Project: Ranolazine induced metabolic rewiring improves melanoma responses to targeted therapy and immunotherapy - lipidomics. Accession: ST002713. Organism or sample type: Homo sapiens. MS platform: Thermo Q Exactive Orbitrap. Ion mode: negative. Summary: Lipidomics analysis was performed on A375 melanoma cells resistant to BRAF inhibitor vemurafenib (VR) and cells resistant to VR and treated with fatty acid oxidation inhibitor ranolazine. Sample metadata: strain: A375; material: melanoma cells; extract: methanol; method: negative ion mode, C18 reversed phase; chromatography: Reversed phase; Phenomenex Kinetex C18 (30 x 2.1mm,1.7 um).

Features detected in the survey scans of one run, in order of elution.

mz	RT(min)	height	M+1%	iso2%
325.1300	3.87	4.6e4	-	-
383.1722	3.87	4.5e4	-	-
447.1351	3.87	4.4e4	-	-
439.3802	3.87	4.4e4	-	-
247.1191	3.87	4.2e4	-	-
221.0671	3.87	4.2e4	-	-
331.1406	3.88	1.1e5	-	-
245.1397	3.88	5.5e4	-	-
255.1607	3.88	4.9e4	-	-
1043.8303	3.88	8.9e4	-	-
225.1133	3.88	8.8e4	-	-
1020.7874	3.88	8.5e4	79	-
1017.8139	3.88	8.4e4	-	-
445.2090	3.88	7.3e4	-	-
917.7353	3.88	6.8e4	-	-
325.1667	3.88	5.3e4	-	-
1069.8468	3.88	4.4e4	-	-
495.4431	3.88	4.3e4	-	-
441.2503	3.88	4.3e4	-	-
383.2448	3.88	4.2e4	-	-
250.1453	3.88	4.0e4	-	-
461.2770	3.88	3.8e4	-	-
311.1147	3.88	3.8e4	-	-
943.7488	3.89	1.5e5	61	-
287.1143	3.89	1.5e5	-	-
285.2077	3.89	1.4e5	-	-
525.2508	3.89	1.3e5	-	-
315.1819	3.89	1.1e5	-	-
226.1449	3.89	1.1e5	-	-
417.2138	3.89	1.0e5	-	-
407.2664	3.89	1.0e5	-	-
227.0926	3.89	1.0e5	-	-
477.2503	3.89	9.7e4	-	-
995.7785	3.89	9.6e4	-	-
357.1565	3.89	9.3e4	-	-
445.2453	3.89	9.2e4	-	-
283.1193	3.89	9.0e4	-	-
745.7825	3.89	8.9e4	53	-
283.1921	3.89	8.6e4	-	-
257.1763	3.89	8.2e4	-	-
